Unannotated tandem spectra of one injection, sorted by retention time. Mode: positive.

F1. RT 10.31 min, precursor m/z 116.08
{"peaks": [[116.083, 732], [98.072, 423], [88.077, 171], [81.071, 32], [74.932, 1000], [74.061, 45], [72.057, 58], [70.066, 220], [60.057, 71], [57.035, 45]]}

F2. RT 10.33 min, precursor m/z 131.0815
{"peaks": [[131.082, 1000], [114.962, 26], [114.056, 155], [102.056, 737], [88.077, 37], [88.040, 248], [87.093, 41], [86.061, 214], [85.077, 283], [85.029, 50], [84.045, 483], [82.890, 25], [72.082, 30], [72.069, 113], [70.066, 34], [68.051, 33], [60.045, 104], [58.066, 217], [56.051, 240]]}

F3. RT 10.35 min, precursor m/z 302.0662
{"peaks": [[302.067, 1000], [278.947, 142], [275.075, 17], [274.072, 383], [270.028, 18], [260.937, 27], [243.244, 18], [171.077, 15], [105.067, 14], [105.034, 65], [75.014, 13]]}

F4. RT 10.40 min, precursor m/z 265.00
{"peaks": [[256.004, 311], [247.073, 29], [241.988, 1000], [223.978, 478], [219.066, 29]]}

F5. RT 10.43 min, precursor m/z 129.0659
{"peaks": [[129.067, 1000], [88.040, 34], [84.045, 165], [83.061, 774], [82.066, 21], [60.045, 33], [56.051, 30]]}

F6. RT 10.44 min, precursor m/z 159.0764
{"peaks": [[159.077, 151], [142.051, 40], [132.085, 44], [131.082, 1000], [114.056, 154], [113.072, 42], [112.077, 62], [102.056, 156], [100.077, 36], [88.040, 118], [87.093, 41], [85.077, 97], [76.929, 104], [58.066, 47]]}

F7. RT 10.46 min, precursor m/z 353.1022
{"peaks": [[353.103, 1000], [335.092, 556], [321.078, 253], [311.095, 36], [309.113, 200], [308.103, 33], [307.099, 288], [303.067, 147], [293.083, 246], [292.075, 29], [289.052, 85], [279.066, 30], [277.087, 102], [276.079, 38], [275.073, 80], [265.088, 39], [205.067, 23], [145.944, 22], [133.836, 21], [103.076, 126], [95.050, 33], [87.045, 25]]}

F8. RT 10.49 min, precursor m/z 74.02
{"peaks": [[57.035, 953], [56.051, 890], [56.009, 1000]]}

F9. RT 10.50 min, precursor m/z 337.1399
{"peaks": [[337.142, 383], [319.130, 37], [301.121, 34], [294.099, 36], [276.087, 44], [218.102, 39], [217.098, 1000], [200.071, 44], [199.088, 33], [187.087, 37], [175.087, 365], [174.056, 195], [158.060, 43], [157.077, 84], [145.050, 26], [132.045, 78], [130.066, 36], [92.060, 20], [85.029, 40]]}

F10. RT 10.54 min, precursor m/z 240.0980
{"peaks": [[240.099, 1000], [222.089, 73], [212.104, 144], [196.109, 67], [195.097, 45], [194.093, 545], [166.098, 108], [110.072, 17], [95.061, 76], [84.045, 17], [60.046, 62]]}

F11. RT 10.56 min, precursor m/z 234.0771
{"peaks": [[234.078, 1000], [144.994, 981], [112.074, 241]]}

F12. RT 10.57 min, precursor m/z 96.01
{"peaks": [[68.051, 1000], [67.055, 174], [54.035, 171]]}

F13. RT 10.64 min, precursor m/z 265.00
{"peaks": [[256.004, 319], [242.012, 45], [241.988, 1000], [223.978, 437], [214.977, 22], [157.010, 20]]}

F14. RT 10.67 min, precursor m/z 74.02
{"peaks": [[59.078, 142], [56.051, 1000], [50.973, 124]]}

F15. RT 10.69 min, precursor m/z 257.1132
{"peaks": [[257.114, 1000], [239.104, 44], [211.113, 19], [206.947, 19], [206.798, 20], [203.898, 18], [80.949, 22]]}

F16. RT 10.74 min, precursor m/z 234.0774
{"peaks": [[234.078, 1000], [216.087, 88], [163.004, 29], [144.994, 996], [112.074, 234]]}

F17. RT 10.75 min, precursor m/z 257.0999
{"peaks": [[257.100, 1000], [117.137, 25], [80.949, 39]]}

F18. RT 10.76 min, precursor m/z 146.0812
{"peaks": [[146.082, 1000], [130.051, 28], [128.071, 353], [118.051, 53], [101.080, 15], [101.024, 15], [100.077, 406], [100.040, 277], [88.040, 61], [86.061, 16], [84.045, 17], [83.069, 18], [82.066, 606], [72.082, 62], [72.045, 17], [70.030, 177], [60.046, 143], [55.055, 79]]}

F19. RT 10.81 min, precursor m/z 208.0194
{"peaks": [[208.020, 781], [190.010, 55], [178.009, 1000], [159.999, 194], [62.983, 128]]}

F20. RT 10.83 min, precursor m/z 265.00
{"peaks": [[256.004, 254], [241.989, 1000], [241.964, 33], [223.978, 416], [208.020, 118]]}

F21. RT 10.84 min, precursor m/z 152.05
{"peaks": [[152.048, 1000], [144.914, 12], [134.060, 61], [89.061, 18], [59.074, 165], [58.066, 124]]}

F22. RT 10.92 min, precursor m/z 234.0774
{"peaks": [[234.078, 1000], [174.077, 17], [144.994, 808], [112.074, 187], [91.055, 17], [88.040, 16]]}

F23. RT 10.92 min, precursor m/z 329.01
{"peaks": [[286.869, 29], [252.997, 95], [176.990, 134], [174.993, 332], [98.985, 1000], [51.069, 21]]}

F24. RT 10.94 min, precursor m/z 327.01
{"peaks": [[251.001, 177], [174.993, 575], [139.017, 29], [123.139, 26], [98.985, 1000]]}

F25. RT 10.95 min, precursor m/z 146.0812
{"peaks": [[146.082, 1000], [128.071, 333], [123.965, 38], [101.080, 17], [100.077, 385], [100.040, 35], [88.040, 14], [82.066, 567], [72.082, 19], [72.045, 13], [60.046, 14], [55.055, 56]]}

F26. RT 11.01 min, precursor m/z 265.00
{"peaks": [[256.004, 345], [250.928, 23], [241.988, 1000], [237.993, 21], [223.978, 488], [142.878, 21], [102.127, 21], [68.916, 24]]}

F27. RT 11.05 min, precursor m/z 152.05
{"peaks": [[152.048, 1000], [134.061, 69], [122.957, 11], [106.117, 63], [89.091, 26], [89.061, 22], [59.074, 160], [58.066, 122]]}

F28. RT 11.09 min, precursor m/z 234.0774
{"peaks": [[234.078, 1000], [174.077, 86], [144.994, 802], [112.074, 206], [88.022, 24]]}

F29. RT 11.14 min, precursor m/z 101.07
{"peaks": [[101.072, 75], [84.090, 33], [84.046, 23], [83.087, 277], [74.097, 63], [74.061, 35], [72.082, 33], [60.065, 21], [60.045, 36], [59.062, 1000], [58.066, 22], [56.051, 23], [55.055, 152]]}

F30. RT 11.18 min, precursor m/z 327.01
{"peaks": [[251.001, 174], [240.079, 28], [174.993, 554], [147.045, 25], [98.985, 1000]]}

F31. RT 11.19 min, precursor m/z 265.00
{"peaks": [[256.004, 406], [241.988, 1000], [223.978, 477], [146.058, 22]]}

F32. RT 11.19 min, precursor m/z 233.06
{"peaks": [[212.902, 30], [174.077, 232], [144.994, 1000], [112.074, 216], [80.101, 21], [72.962, 24], [70.895, 21]]}

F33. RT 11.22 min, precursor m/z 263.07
{"peaks": [[231.100, 57], [104.993, 1000], [74.970, 33], [69.079, 31]]}

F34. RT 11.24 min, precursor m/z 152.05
{"peaks": [[152.048, 1000], [134.061, 28], [106.066, 13], [95.131, 12], [59.074, 177], [58.066, 112], [50.044, 10]]}

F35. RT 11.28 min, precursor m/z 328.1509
{"peaks": [[328.152, 1000], [310.140, 13], [286.141, 33], [282.146, 33], [252.999, 12], [251.003, 12], [238.120, 15], [228.107, 32], [227.104, 538], [210.125, 32], [185.093, 31], [183.114, 29], [176.990, 32], [174.993, 92], [156.027, 13], [114.056, 72], [98.985, 257]]}

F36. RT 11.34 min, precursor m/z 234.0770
{"peaks": [[234.078, 1000], [144.994, 899], [112.074, 258]]}

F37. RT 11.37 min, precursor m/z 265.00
{"peaks": [[256.004, 323], [241.988, 1000], [223.978, 411], [212.891, 28]]}

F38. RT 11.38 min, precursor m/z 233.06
{"peaks": [[176.204, 24], [174.077, 76], [149.061, 23], [144.994, 1000], [112.074, 273]]}

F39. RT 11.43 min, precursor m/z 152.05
{"peaks": [[152.048, 1000], [134.060, 57], [107.087, 20], [82.918, 13], [59.074, 176], [58.066, 150], [54.961, 11], [53.930, 11]]}

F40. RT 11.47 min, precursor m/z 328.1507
{"peaks": [[328.152, 1000], [286.141, 29], [282.146, 24], [251.001, 12], [238.120, 27], [228.107, 29], [227.104, 588], [210.124, 36], [196.073, 65], [185.093, 36], [183.113, 36], [176.990, 12], [174.993, 48], [114.056, 79], [98.985, 189]]}

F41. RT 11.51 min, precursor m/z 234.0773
{"peaks": [[234.078, 1000], [144.994, 879], [112.074, 222]]}

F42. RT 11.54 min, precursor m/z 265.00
{"peaks": [[256.004, 308], [241.988, 1000], [241.964, 33], [223.978, 490], [142.817, 23]]}

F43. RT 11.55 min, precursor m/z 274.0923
{"peaks": [[274.092, 223], [256.083, 458], [239.075, 29], [238.096, 27], [238.072, 773], [234.079, 79], [233.064, 41], [226.072, 333], [210.078, 24], [192.066, 97], [172.818, 20], [164.070, 20], [154.051, 23], [142.050, 208], [130.051, 1000], [127.040, 67], [114.056, 26], [109.029, 68], [97.029, 441], [84.045, 33]]}

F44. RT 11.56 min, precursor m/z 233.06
{"peaks": [[233.064, 824], [174.076, 24], [144.994, 1000], [112.074, 196]]}

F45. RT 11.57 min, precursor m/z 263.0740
{"peaks": [[263.078, 1000], [238.872, 12], [231.099, 51], [195.155, 12], [189.087, 27], [181.800, 14], [104.993, 240], [84.058, 11], [62.061, 10]]}

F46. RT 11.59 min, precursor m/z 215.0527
{"peaks": [[215.053, 1000], [197.057, 282], [176.211, 64], [134.075, 62], [130.854, 62], [116.054, 126], [84.098, 61], [78.872, 59], [74.098, 575]]}

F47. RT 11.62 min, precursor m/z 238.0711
{"peaks": [[238.072, 1000], [210.078, 47], [192.066, 540], [164.071, 140], [154.050, 242], [142.051, 38], [131.008, 26], [109.029, 291], [97.029, 102], [91.056, 48], [89.061, 27], [81.035, 29], [73.959, 29]]}

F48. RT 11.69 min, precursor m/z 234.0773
{"peaks": [[234.078, 1000], [144.994, 806], [112.074, 216]]}

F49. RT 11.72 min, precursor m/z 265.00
{"peaks": [[256.005, 320], [241.988, 1000], [237.996, 21], [228.736, 27], [223.978, 395], [212.897, 23], [140.928, 20]]}

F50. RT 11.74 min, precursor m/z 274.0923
{"peaks": [[274.093, 229], [256.082, 470], [238.072, 1000], [234.078, 227], [233.063, 77], [230.987, 94], [226.072, 260], [215.053, 57], [192.066, 197], [142.050, 199], [130.051, 904], [129.039, 51], [109.029, 57], [97.029, 480], [56.982, 37]]}

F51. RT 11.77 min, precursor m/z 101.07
{"peaks": [[101.072, 38], [84.090, 24], [83.087, 271], [74.098, 77], [74.061, 36], [72.082, 28], [60.046, 70], [59.062, 1000], [58.066, 23], [56.051, 40], [55.055, 159]]}

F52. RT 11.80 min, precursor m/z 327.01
{"peaks": [[251.001, 176], [181.155, 28], [174.993, 523], [144.016, 25], [98.985, 1000], [90.937, 23], [73.919, 21]]}

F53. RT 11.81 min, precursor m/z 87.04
{"peaks": [[70.066, 948], [70.038, 117], [69.035, 1000], [68.051, 74], [53.003, 64]]}

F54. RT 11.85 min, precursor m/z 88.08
{"peaks": [[88.077, 1000], [72.082, 60], [72.045, 39], [70.066, 287], [70.038, 19]]}

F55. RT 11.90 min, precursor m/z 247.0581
{"peaks": [[247.058, 218], [173.022, 997], [130.087, 150], [115.051, 39], [104.993, 58], [98.985, 1000], [75.045, 36]]}

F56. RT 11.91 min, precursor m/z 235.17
{"peaks": [[235.170, 1000], [179.108, 28], [146.990, 24], [144.994, 259], [125.962, 16], [112.074, 78], [59.003, 15], [57.071, 23], [50.970, 16]]}

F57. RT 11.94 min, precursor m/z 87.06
{"peaks": [[70.066, 74], [70.038, 101], [69.035, 1000], [68.051, 48], [53.003, 55]]}

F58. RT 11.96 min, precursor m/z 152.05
{"peaks": [[152.048, 1000], [134.061, 29], [89.061, 16], [62.092, 11], [59.074, 191], [58.066, 140]]}

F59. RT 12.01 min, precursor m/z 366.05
{"peaks": [[366.048, 490], [355.754, 76], [322.060, 333], [320.041, 133], [294.030, 89], [277.062, 619], [263.011, 548], [248.058, 91], [233.071, 130], [224.968, 80], [220.027, 81], [219.019, 435], [213.934, 74], [205.987, 101], [205.040, 141], [204.008, 101], [203.061, 134], [192.980, 78], [175.030, 1000], [161.014, 862], [149.998, 588], [148.006, 326]]}

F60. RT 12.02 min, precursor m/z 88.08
{"peaks": [[88.077, 1000], [72.082, 62], [72.045, 37], [70.066, 288], [70.038, 56], [53.003, 13]]}

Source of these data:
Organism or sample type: Rhodospirillales_bacterium
Acquired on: Q Exactive
Preparation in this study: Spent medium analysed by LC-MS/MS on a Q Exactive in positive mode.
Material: spent medium
Method: Q Exactive, positive mode, LC-MS/MS
Strain: URHD0017
Treatment: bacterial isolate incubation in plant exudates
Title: Avena isolates exudates uptake
